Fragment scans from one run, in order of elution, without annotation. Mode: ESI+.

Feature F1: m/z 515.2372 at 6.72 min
Peak m/z,abundance
104.9998,9.6
105.9784,5.1
115.0192,15.6
116.0223,4.4
119.0122,4.3
133.0310,9.2
134.0352,4.2
143.0166,100.0
144.0194,4.8
145.0127,10.5
161.0267,6.7
162.0282,7.5
162.9397,4.2
284.1531,4.5
458.9311,4.5

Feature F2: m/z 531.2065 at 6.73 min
Peak m/z,abundance
107.0506,31.5
115.0219,100.0
143.0166,80.4
144.0150,47.8
145.0056,39.1
153.0986,56.5
161.0273,48.9
172.0102,46.7
198.9965,62.0
234.9973,46.7
238.7681,43.5
257.8323,47.8
275.1306,50.0
349.1734,85.9
349.2106,35.9
349.3779,43.5
386.1640,38.0
393.8242,37.0
416.8703,33.7
426.8978,63.0
470.1828,58.7
495.3958,30.4
503.6069,41.3
512.8722,43.5
514.3290,30.4
526.4374,34.8
528.3068,42.4
529.3320,48.9

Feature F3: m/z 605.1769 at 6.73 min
Peak m/z,abundance
162.9753,9.0
168.0217,6.9
225.9843,10.1
233.0184,9.4
238.1565,11.9
255.1549,11.9
256.1350,17.0
307.2606,11.9
333.2048,15.2
351.1323,12.3
369.2809,11.2
405.0811,8.3
408.1713,14.4
441.9805,11.9
482.7201,12.3
501.2025,9.0
509.2054,12.3
535.7205,7.9
537.3882,100.0
537.9062,5.4
538.4056,44.0
539.3857,26.0
540.2584,11.6
540.3787,12.6
542.2031,11.2
579.6672,19.1
601.4698,12.6
603.3916,13.4

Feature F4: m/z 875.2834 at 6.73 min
Peak m/z,abundance
156.9494,12.5
158.9630,16.8
175.0304,12.8
175.1331,14.6
184.8895,13.5
190.0890,20.5
197.2205,13.5
208.7976,15.0
226.9529,25.3
272.9792,13.9
301.1754,14.6
320.8673,13.5
357.1526,13.9
361.1689,22.3
362.1732,16.5
363.2058,13.5
364.1167,13.2
387.1933,13.9
417.8380,14.3
466.8226,13.9
475.2022,13.5
499.1016,16.1
537.3904,100.0
538.3934,25.6
572.3256,16.5
579.3414,13.9
618.3680,16.8
815.3846,15.7

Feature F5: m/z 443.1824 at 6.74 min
Peak m/z,abundance
146.9967,58.6
170.1775,19.0
177.0320,55.2
201.9525,53.5
216.9863,69.0
261.1335,29.3
262.1228,79.3
276.8102,34.5
297.7725,58.6
315.1390,63.8
348.7979,74.1
357.1624,67.3
366.9821,86.3
385.1595,51.7
388.9733,89.7
396.0748,63.8
403.1766,51.7
407.3394,94.8
414.3992,70.7
427.8194,100.0
440.5131,67.3

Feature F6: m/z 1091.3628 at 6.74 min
Peak m/z,abundance
240.9607,18.4
242.9776,8.6
267.1411,9.4
301.6971,8.1
306.8979,9.4
362.9138,8.1
386.1835,8.1
409.1431,39.0
409.1860,9.9
410.1369,8.3
411.1475,30.6
413.1563,8.8
495.2496,8.3
509.5378,8.1
517.2897,10.5
537.3870,9.2
549.1582,8.1
576.4086,13.9
577.3315,100.0
578.3394,62.7
578.9885,10.3
579.3303,47.3
580.2375,8.8
580.3389,23.8
581.3100,7.7
582.3297,8.3
726.9572,8.6
786.6860,7.9

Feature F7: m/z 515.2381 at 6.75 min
Peak m/z,abundance
96.9572,4.8
104.9998,23.6
115.0233,23.9
117.0187,4.4
119.0202,6.2
133.0312,8.6
134.0410,4.6
143.0169,100.0
144.0191,6.2
145.0002,7.4

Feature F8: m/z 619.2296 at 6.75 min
Peak m/z,abundance
139.1770,48.4
168.9404,55.8
179.1490,54.7
180.9479,47.3
214.0910,54.7
218.9944,45.2
222.9462,47.3
224.9387,46.3
235.0068,51.6
240.9587,70.5
241.9598,48.4
242.9491,97.9
329.1144,61.0
331.1014,51.6
341.3414,45.2
385.1678,46.3
395.1767,44.2
403.1851,51.6
409.1451,56.8
410.1596,54.7
411.1414,91.5
450.2455,45.2
477.8835,46.3
537.3862,73.7
577.3266,100.0
578.3438,57.9
579.3448,51.6
580.3345,56.8

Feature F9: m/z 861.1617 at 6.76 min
Peak m/z,abundance
135.0868,41.0
184.8924,39.0
227.1500,47.0
235.1532,46.0
292.1297,39.0
312.1681,42.0
333.1035,46.0
345.2428,41.0
351.2111,49.0
428.2041,41.0
429.2208,37.0
439.2072,47.0
440.1887,41.0
527.2147,51.0
537.3940,58.0
538.4050,78.0
544.2562,51.0
551.2644,46.0
553.3786,44.0
561.2438,64.0
590.2910,44.0
629.0602,39.0
679.3294,41.0
681.0741,47.0
710.3505,100.0
711.3203,65.0
749.3600,43.0
859.5256,46.0

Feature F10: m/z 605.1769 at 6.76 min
Peak m/z,abundance
121.0708,15.2
184.0166,14.7
256.0239,15.2
267.9814,17.1
268.8389,18.4
282.9503,16.1
291.1644,18.4
309.0358,15.2
349.6649,16.1
357.1328,18.4
369.2126,15.2
401.8395,19.4
446.3939,19.4
486.7521,16.1
505.3331,19.4
519.5834,5.5
537.3870,100.0
538.3958,76.5
538.9507,5.5
539.3915,18.4
539.4360,10.6
540.0740,6.0
540.3054,7.8
540.3516,12.0
567.2905,12.4
587.3988,21.2
603.3941,13.4
603.4589,19.4

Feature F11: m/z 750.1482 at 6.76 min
Peak m/z,abundance
173.0719,16.3
175.9614,13.3
184.8870,20.9
209.1374,15.6
314.0557,20.9
315.0552,16.0
331.1416,17.5
332.1598,15.2
344.0974,14.8
369.2011,16.0
385.1756,14.1
397.2592,17.9
401.1575,17.1
424.8817,14.8
538.2255,21.3
538.4010,14.5
605.4553,13.7
668.3876,14.5
679.7554,24.0
693.3376,35.0
695.3381,16.7
695.3801,15.6
709.3751,100.0
710.3800,37.6
711.3885,23.2
712.3826,26.2
712.4207,14.1
722.0564,13.7

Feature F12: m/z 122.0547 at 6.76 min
Peak m/z,abundance
106.0646,100.0

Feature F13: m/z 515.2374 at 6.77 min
Peak m/z,abundance
97.9219,4.8
105.0000,8.8
115.0211,28.0
116.0266,4.1
127.9099,4.0
133.0329,5.5
134.0389,4.9
143.0162,100.0
144.0174,16.8
145.0138,15.4
161.0281,5.6

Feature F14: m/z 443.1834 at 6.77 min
Peak m/z,abundance
123.8638,6.5
135.0038,46.8
136.0255,28.6
138.9261,22.1
175.0098,41.6
231.9175,42.9
261.1320,100.0
262.1364,42.9
274.0299,64.9
319.0135,46.8
321.0893,53.2
325.3113,59.7
341.0147,35.1
349.2041,45.5
372.1790,31.2
385.1865,87.0
385.6841,22.1
395.1140,50.7
430.4717,35.1
441.3544,87.0
441.5258,18.2

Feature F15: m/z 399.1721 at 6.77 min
Peak m/z,abundance
121.0973,100.0
202.1285,80.4
213.0559,58.8
215.9650,41.2
245.0775,76.4
282.8637,33.3
283.2621,66.6
311.2971,96.1
321.8994,94.1
358.1345,64.7
362.8656,78.4
396.4523,62.7

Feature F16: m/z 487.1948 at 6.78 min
Peak m/z,abundance
123.0809,27.4
134.0757,90.2
161.1288,86.3
166.9763,56.9
222.2398,9.8
260.1520,66.7
315.1152,94.1
317.1642,64.7
323.1146,78.4
352.0290,9.8
353.2436,66.7
395.8462,100.0
420.1695,54.9
473.3485,74.5
485.2191,21.6
485.3969,41.2

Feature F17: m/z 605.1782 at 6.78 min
Peak m/z,abundance
160.9393,20.1
232.9583,22.8
245.0681,21.7
282.2615,19.6
310.3041,13.8
331.1563,14.8
336.1878,19.6
337.1190,13.8
369.1672,18.0
385.1762,13.8
386.1690,15.3
415.2841,20.6
421.3044,21.2
533.8672,8.5
535.3214,12.7
537.3902,79.9
538.3928,100.0
538.6097,20.1
539.4050,52.4
540.3987,11.6
541.5930,9.5
542.6403,13.2
557.3943,20.6
565.1129,20.6
587.4141,15.9
593.2217,21.7
602.7755,28.1
603.4027,30.7

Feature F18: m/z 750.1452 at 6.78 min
Peak m/z,abundance
135.0778,23.7
209.1249,22.3
240.9603,16.1
252.8749,18.3
273.1312,16.1
284.2613,21.9
305.2309,21.9
351.8460,17.4
383.1789,16.1
385.1893,20.5
386.1807,37.1
396.2526,19.2
411.1494,22.8
476.2671,16.1
481.7730,17.0
490.1838,19.2
520.2377,21.0
537.3972,21.4
582.1729,18.3
679.4296,17.4
693.3483,37.1
693.6818,21.9
709.3872,100.0
710.3809,41.1
710.4328,26.8
711.3661,41.1
712.3848,24.5
713.3578,28.6

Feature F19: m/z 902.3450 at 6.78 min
Peak m/z,abundance
176.0963,12.4
176.1227,16.7
184.8900,13.5
194.1187,14.6
206.1636,20.4
276.1161,14.6
296.9188,17.8
308.0853,14.2
333.2603,15.6
336.9217,15.3
384.9848,22.5
385.1332,15.3
385.1798,91.7
386.1840,42.2
387.0260,16.0
387.1474,17.5
387.1817,18.2
388.2475,100.0
391.2752,20.0
391.3371,17.5
454.8272,12.7
476.1585,17.5
527.5355,14.6
537.3842,45.1
538.3971,30.5
539.4046,14.6
539.4414,12.7
644.4086,16.7

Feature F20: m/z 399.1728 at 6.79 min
Peak m/z,abundance
180.2083,11.1
249.9682,11.1
253.0709,71.1
255.1490,64.4
283.2720,100.0
311.2968,97.8
312.2915,77.8
313.0550,93.3
350.3353,42.2
397.1893,53.3
397.3678,91.1
397.6655,44.4

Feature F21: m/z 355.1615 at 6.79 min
Peak m/z,abundance
120.9439,71.7
133.0773,95.6
194.1971,89.1
351.2934,54.3
353.3555,100.0

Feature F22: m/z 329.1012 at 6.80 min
Peak m/z,abundance
102.9175,54.9
136.0880,39.6
136.9415,49.4
150.9517,31.9
158.9808,39.6
160.9695,36.3
162.9363,95.6
163.9374,53.9
174.9675,47.2
180.9471,46.1
181.0535,49.4
182.9518,100.0
184.9277,24.2
184.9926,31.9
192.9400,39.6
205.7835,39.6
222.9582,35.2
222.9968,13.2
234.9977,46.1
240.2646,52.7
245.0181,28.6
246.0160,30.8
259.0390,51.7
267.0895,31.9
287.1266,38.5
327.2020,51.7

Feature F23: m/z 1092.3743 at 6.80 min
Peak m/z,abundance
158.9583,10.1
191.9240,9.9
193.9753,9.4
226.9459,9.4
240.8767,10.1
240.9615,27.1
240.9910,10.3
241.9611,14.7
287.0125,8.6
288.9173,10.1
314.6699,11.7
320.8572,10.5
396.9236,9.4
409.1421,36.7
410.1552,22.9
411.1520,17.0
412.1324,8.8
424.8901,9.4
456.1520,8.4
487.1125,8.6
522.4731,8.8
531.8911,8.4
577.3331,100.0
578.3339,18.7
579.3336,70.2
579.8696,10.9
580.3307,37.1
581.3314,13.8

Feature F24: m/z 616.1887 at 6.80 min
Peak m/z,abundance
105.0668,39.0
122.9307,35.6
133.9834,58.5
135.0795,68.7
145.0106,34.7
146.9488,37.3
148.9362,66.1
168.9359,36.5
180.9456,34.7
181.0508,45.8
201.0037,36.5
208.9246,35.6
219.9963,37.3
222.9493,38.1
230.9974,34.7
240.9566,100.0
245.0118,40.7
250.9648,32.2
329.1098,50.8
396.2518,86.4
400.2653,34.7
403.1414,40.7
409.1445,74.6
500.2548,39.8
506.5242,35.6
538.4013,36.5
577.3398,92.4
612.9173,38.1

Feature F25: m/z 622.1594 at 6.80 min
Peak m/z,abundance
107.9692,31.4
127.1501,26.4
155.0133,30.7
164.9302,32.2
188.9483,31.4
224.9514,27.1
236.2044,34.3
240.9497,37.1
241.9590,37.1
242.9605,100.0
270.9840,22.9
312.1682,31.4
386.1647,28.6
386.1960,25.0
402.8377,23.6
411.1358,29.3
421.1528,26.4
439.2909,31.4
467.6797,27.9
479.8218,32.2
537.3939,72.9
537.4734,22.9
557.3187,25.0
580.3416,25.7
581.3304,25.0
619.3929,31.4
619.4233,24.3
619.4351,22.9

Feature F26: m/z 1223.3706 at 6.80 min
Peak m/z,abundance
128.9564,15.4
129.9868,21.1
240.9583,20.7
241.9621,14.7
288.9884,15.8
317.2134,15.0
358.1040,21.1
369.8364,14.3
385.1728,16.2
409.1547,42.1
410.1602,27.8
492.1726,16.5
505.9734,16.9
537.3943,41.7
538.3912,35.3
563.8687,14.3
577.3370,100.0
577.4250,16.9
578.3314,41.4
579.3303,66.2
580.3301,24.4
580.4113,19.5
709.3819,57.9
710.3769,17.3
711.3827,25.2
745.8070,15.8
803.7039,14.7
886.3605,14.3

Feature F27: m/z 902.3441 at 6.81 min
Peak m/z,abundance
184.8871,14.0
223.0503,17.1
313.2699,14.0
320.9606,21.0
331.1632,12.5
364.1744,12.8
370.3992,18.7
384.9063,12.8
385.0352,15.6
385.1753,100.0
386.1757,36.2
386.2195,18.3
387.1616,15.2
387.1681,24.5
388.2322,47.9
390.2862,12.1
391.1767,18.7
391.2461,32.3
393.1972,19.1
416.2211,21.4
495.7782,16.3
515.1428,13.2
537.3979,41.2
538.3962,40.5
550.6200,13.2
768.8871,15.6
858.0071,18.3
899.6233,18.3

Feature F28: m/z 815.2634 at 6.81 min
Peak m/z,abundance
155.0927,20.0
215.2488,38.7
226.9552,22.6
252.8683,29.0
290.8658,19.4
297.2444,39.4
298.3125,32.3
301.2036,27.7
302.2234,26.4
304.1953,23.2
313.1575,32.9
333.8633,27.1
362.9480,18.1
369.2127,18.7
391.3130,21.9
415.2634,22.6
446.8399,21.9
450.4274,21.9
514.9170,22.6
537.4009,100.0
538.3868,50.3
539.1404,31.0
539.3913,34.2
605.4164,20.6
661.5876,20.6
771.4444,27.1
800.3559,30.3
813.5288,18.7

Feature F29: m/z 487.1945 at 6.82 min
Peak m/z,abundance
163.1485,88.5
197.0757,88.5
201.8145,88.5
203.1144,92.3
209.1175,88.5
221.0279,73.1
261.8271,69.3
262.0811,69.3
280.1755,100.0
291.0358,86.5
322.8892,88.5
325.7602,71.1
337.7770,69.3
341.2205,84.6
365.9658,51.9
371.0088,69.3
380.7516,51.9
401.1660,50.0
415.1948,69.3
419.2560,90.4
430.8847,44.2
439.4831,63.5
481.0742,46.2
484.6911,67.3
485.3004,46.2
485.3398,50.0
485.3977,48.1

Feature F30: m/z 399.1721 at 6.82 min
Peak m/z,abundance
151.1593,52.9
203.1371,9.8
207.1392,52.9
235.9691,68.6
283.2487,66.6
284.3317,74.5
300.1236,54.9
334.3074,100.0

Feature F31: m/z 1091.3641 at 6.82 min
Peak m/z,abundance
106.9480,7.2
143.0473,9.8
222.9465,5.7
240.9590,15.3
241.9654,12.5
242.9544,23.2
243.9788,8.1
269.9826,5.0
302.0887,5.9
305.9232,6.6
349.2710,7.5
408.9649,5.0
409.1505,11.0
411.1492,19.7
413.1291,6.5
439.1494,6.0
474.7350,5.0
539.6031,5.7
575.9037,6.5
577.3307,100.0
578.3372,45.4
579.3282,32.0
580.3282,14.4
581.3348,6.0
582.3633,5.9
591.4971,5.9
811.7196,5.3
1088.4424,6.0

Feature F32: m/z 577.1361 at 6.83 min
Peak m/z,abundance
168.9444,19.1
183.0300,29.4
186.9480,28.7
188.9552,21.3
194.9413,29.4
216.9810,22.8
222.9643,26.5
227.0183,22.1
237.1599,22.1
240.9623,39.0
241.9623,25.7
242.9509,25.0
284.2444,20.6
289.1815,24.3
292.8892,15.4
326.1949,29.4
375.2030,34.6
389.1667,22.1
389.2373,17.7
392.4677,22.8
407.7101,12.5
408.9529,15.4
409.1380,19.8
442.3542,36.8
442.3960,16.2
569.4786,14.0
575.4113,100.0
575.4692,41.2

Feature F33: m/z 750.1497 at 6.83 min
Peak m/z,abundance
256.0751,19.8
269.0906,17.2
331.1461,19.1
351.0847,16.1
391.0457,14.6
396.2343,13.5
431.1078,30.3
489.1751,15.0
490.2850,15.0
537.3601,14.2
537.3945,15.0
538.3996,13.9
545.2675,13.5
631.4071,13.1
647.8131,15.4
655.3245,13.9
657.8155,13.1
693.3346,23.6
694.3295,17.6
695.3426,23.6
696.3523,15.4
708.3200,13.5
709.3774,100.0
709.7509,15.7
710.3774,30.7
711.3788,68.9
712.3787,48.3
713.3828,14.2

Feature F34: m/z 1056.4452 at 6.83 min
Peak m/z,abundance
537.3940,100.0
538.3961,83.8
539.3947,38.4
540.3954,9.9

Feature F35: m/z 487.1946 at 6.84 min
Peak m/z,abundance
140.1463,78.7
142.9998,91.5
145.0443,74.5
173.0564,100.0
186.0175,44.7
215.1322,68.1
261.1256,78.7
294.3693,38.3
307.1184,61.7
314.9774,95.8
343.1460,66.0
349.1743,74.5
373.2703,40.4
375.1028,74.5
416.3312,78.7
421.2349,80.9
435.2502,76.6
441.3377,66.0
447.1054,66.0
450.7447,85.1
459.2650,53.2
471.3285,76.6
471.9120,80.9
472.2882,74.5
475.4162,48.9
482.9226,91.5
485.3048,48.9
485.3355,76.6

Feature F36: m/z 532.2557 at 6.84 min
Peak m/z,abundance
105.0002,100.0
115.0169,36.3
123.9435,37.3
124.0809,38.2
143.0151,75.5
144.0155,40.2
145.0036,38.2
158.9735,34.3
161.0328,30.4
200.8544,52.0
216.9840,53.0
218.0704,51.0
218.9792,23.5
245.1523,27.5
275.9541,24.5
330.3979,4.9
332.9551,30.4
349.1855,22.6
385.1637,38.2
386.1729,28.4
403.1697,34.3
404.1734,28.4
414.9273,28.4
453.1733,30.4
471.2680,13.7
483.3645,24.5
529.8648,38.2
530.6255,35.3

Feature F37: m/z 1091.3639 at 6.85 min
Peak m/z,abundance
178.9309,6.2
179.9307,6.2
198.9325,8.0
222.9495,6.7
240.9567,21.7
242.9628,12.0
273.0260,6.5
292.9165,6.8
296.0899,6.5
319.2233,7.2
332.9406,6.5
409.1464,49.9
411.1422,18.3
412.1341,6.3
423.0178,8.0
440.1510,6.3
491.7670,6.5
554.1616,6.5
570.4385,6.7
575.3977,6.5
577.3307,100.0
578.3361,53.7
579.3303,70.6
580.3352,16.2
581.3419,8.2
582.3218,6.5
633.1361,7.2
742.3983,6.7

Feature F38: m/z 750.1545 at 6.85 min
Peak m/z,abundance
170.9630,22.3
219.0057,20.4
244.8501,18.4
263.1815,20.9
280.0856,20.9
315.0587,19.4
430.9261,18.9
441.1245,16.5
456.2332,16.5
465.1742,23.3
473.1709,20.4
538.4119,18.0
611.3096,16.5
665.4127,16.5
693.3355,25.7
694.3319,20.9
694.3956,19.4
695.3615,19.9
695.4494,21.9
704.9553,24.3
709.3820,100.0
709.4556,19.4
709.5708,17.0
710.3853,57.3
711.3779,66.5
711.4460,17.5
712.3917,31.1
713.4012,18.9

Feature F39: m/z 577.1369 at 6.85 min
Peak m/z,abundance
110.9175,41.3
168.9374,89.1
170.9344,100.0
171.0177,23.9
186.9412,40.2
222.9643,28.3
240.9562,45.7
241.9616,44.6
242.9510,23.9
255.2192,38.0
271.1481,39.1
273.2431,15.2
321.2209,53.3
359.0654,9.8
367.0822,22.8
395.3633,25.0
405.2304,37.0
409.1515,48.9
412.1468,18.5
413.1332,31.5
435.2709,30.4
469.2395,47.8
487.3062,38.0
509.3011,35.9
563.5999,8.7
575.3440,34.8
575.3623,26.1
575.4143,87.0

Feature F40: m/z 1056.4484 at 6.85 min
Peak m/z,abundance
537.3941,100.0
538.3970,80.5
539.3953,36.5
540.3952,15.7

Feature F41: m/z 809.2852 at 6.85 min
Peak m/z,abundance
135.0755,59.5
143.0117,54.0
158.9652,59.5
161.9509,41.9
186.7729,74.3
188.2200,52.7
195.0053,54.0
226.9494,59.5
229.1219,50.0
259.9241,73.0
291.2056,40.5
293.2333,54.0
294.9365,52.7
324.8520,44.6
327.2239,58.1
383.1165,52.7
384.1730,45.9
531.3502,55.4
537.3033,40.5
537.3851,100.0
538.3900,51.4
539.3755,54.0
549.0338,37.8
549.3976,56.8
556.3611,66.2
633.3114,50.0
775.9570,44.6
807.5347,41.9

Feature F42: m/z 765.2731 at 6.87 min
Peak m/z,abundance
180.8955,67.0
184.0706,38.1
218.9171,48.5
226.9521,46.4
227.9516,30.9
249.1577,45.4
250.1097,28.9
250.1632,45.4
253.8725,43.3
321.0496,46.4
333.0927,36.1
343.1234,36.1
362.0239,34.0
501.6800,26.8
536.7075,38.1
537.3911,100.0
538.0178,27.8
538.3687,29.9
549.2615,30.9
680.4666,42.3
684.4023,36.1
691.6326,30.9
703.8661,41.2
708.5098,40.2
709.4425,48.5
711.1558,34.0
744.1498,42.3
750.5374,53.6

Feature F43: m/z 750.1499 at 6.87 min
Peak m/z,abundance
107.9629,16.6
136.0833,15.5
210.1258,17.3
217.1861,18.4
241.1825,15.5
281.0453,13.4
371.2077,13.0
385.1667,16.2
387.1507,15.2
396.2572,19.5
404.1768,13.0
489.1784,13.0
506.1835,13.0
537.3917,15.5
631.4336,14.1
642.7162,13.7
655.3209,18.8
668.9228,15.2
693.3528,45.8
694.3261,15.5
695.3014,15.5
695.3539,13.4
709.3766,100.0
709.4796,13.4
710.3788,47.3
711.3686,80.1
712.3734,28.1
714.8972,15.5

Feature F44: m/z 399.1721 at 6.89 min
Peak m/z,abundance
158.8278,73.2
162.1382,78.0
171.1217,85.3
181.1178,51.2
184.9413,90.2
186.2237,100.0
186.9088,73.2
222.1210,78.0
239.2332,97.5
281.2391,73.2
283.2720,78.0
354.2728,68.3
367.2040,48.8
382.2053,87.8
393.8646,34.1

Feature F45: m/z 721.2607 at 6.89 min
Peak m/z,abundance
171.0566,66.1
252.8716,67.9
279.1303,75.0
309.2810,58.9
336.8849,57.1
353.1274,80.4
371.1773,62.5
371.2079,60.7
382.8086,58.9
384.1454,67.9
384.1883,58.9
386.2397,57.1
462.3579,100.0
521.3092,62.5
525.2869,89.3
537.3610,66.1
538.3968,73.3
539.4086,85.8
553.4305,84.0
560.8577,76.8
597.4266,67.9
600.9440,76.8
622.5931,85.8
635.0300,85.8
644.8781,58.9
696.4937,66.1
701.2975,62.5
705.8217,64.3

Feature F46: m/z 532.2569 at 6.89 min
Peak m/z,abundance
105.0015,95.6
115.0176,42.8
115.0308,39.3
118.0180,42.8
119.0125,36.6
119.0885,28.6
128.9564,35.7
142.9735,26.8
143.0162,100.0
144.0200,49.1
161.0278,33.9
201.8653,28.6
219.1071,41.1
222.1477,34.8
236.9851,40.2
252.9823,40.2
275.1841,27.7
359.8160,21.4
385.1686,65.2
386.1765,31.2
397.0110,35.7
403.1729,26.8
404.1891,28.6
470.1924,28.6
473.1706,26.8
482.3736,36.6
517.2908,27.7
530.3868,25.9

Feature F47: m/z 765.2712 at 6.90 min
Peak m/z,abundance
143.0163,59.7
184.9900,50.0
188.9277,58.0
193.0617,46.8
247.8832,71.0
249.1571,82.3
250.1703,80.6
265.9913,64.5
418.8606,37.1
427.1373,30.6
537.4048,61.3
538.3980,91.9
540.4029,71.0
541.4954,53.2
579.3378,48.4
660.7945,75.8
676.1751,22.6
684.4029,46.8
693.8909,100.0
762.9880,67.7
763.5379,43.5

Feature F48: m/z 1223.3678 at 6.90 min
Peak m/z,abundance
240.9506,13.8
265.9524,18.2
342.1364,9.5
350.9764,12.0
367.8527,9.5
403.9211,9.0
409.1357,10.2
411.1548,20.2
422.8292,10.5
439.1450,8.7
453.9317,9.0
537.4022,31.2
538.3936,19.2
577.3331,100.0
578.3370,29.9
579.3265,62.2
580.3328,20.7
581.3219,12.5
582.3307,9.7
613.3857,9.5
620.3605,10.5
705.3195,10.7
709.3608,16.9
710.3796,15.6
710.4559,9.0
711.3522,16.6
869.6596,11.0
925.9963,10.2

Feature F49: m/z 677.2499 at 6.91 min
Peak m/z,abundance
144.9604,33.8
165.9339,31.5
177.1146,41.5
200.9475,33.1
202.9953,32.3
259.0393,28.5
273.1839,28.5
273.2628,35.4
291.0834,43.1
371.1537,30.8
385.1723,28.5
404.1414,26.2
406.1485,28.5
481.2573,31.5
506.8159,33.1
525.1019,28.5
536.8605,30.0
537.3896,100.0
538.3979,37.7
539.3884,47.7
556.2391,40.0
567.5427,29.2
598.8630,32.3
633.2463,26.9
673.8229,33.8
674.5930,33.8
675.4289,36.2
675.4695,36.2

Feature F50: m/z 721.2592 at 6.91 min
Peak m/z,abundance
208.1517,74.1
209.0949,79.6
212.2056,75.9
213.0094,53.7
239.9512,77.8
299.1556,64.8
353.1165,94.4
355.1202,100.0
381.1013,70.4
419.2276,42.6
458.7022,85.2
463.2574,48.1
464.5434,35.2
465.8226,83.3
495.9910,66.7
504.0417,37.0
505.0610,50.0
537.3926,98.1
570.2532,37.0
593.2751,59.3
609.5278,46.3
642.4801,37.0
684.2889,33.3
688.7789,59.3
711.4542,25.9
719.3700,33.3

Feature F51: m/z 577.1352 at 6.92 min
Peak m/z,abundance
114.0903,45.9
135.0847,27.9
137.1373,32.8
164.9508,26.2
168.9358,36.1
177.0272,45.9
188.9443,32.0
196.9454,25.4
199.0448,29.5
199.0898,42.6
201.1958,27.1
205.1191,21.3
215.7925,40.2
222.9449,36.9
223.9491,27.1
240.9607,91.8
242.9606,32.8
261.1931,22.9
276.1293,32.0
321.9744,22.9
405.2505,17.2
409.1436,100.0
410.1537,32.8
411.1454,24.6
413.2136,26.2
476.4279,36.1
551.0831,31.2
575.4092,30.3

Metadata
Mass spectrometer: maXis
Run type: standard
Extract: methanol
Material: BELLADONNINE
Method: Bruker maXis qTOF, C18, positive ESI, data-dependent MS/MS
Title: Pretwick Phytochemical Library (NIH)
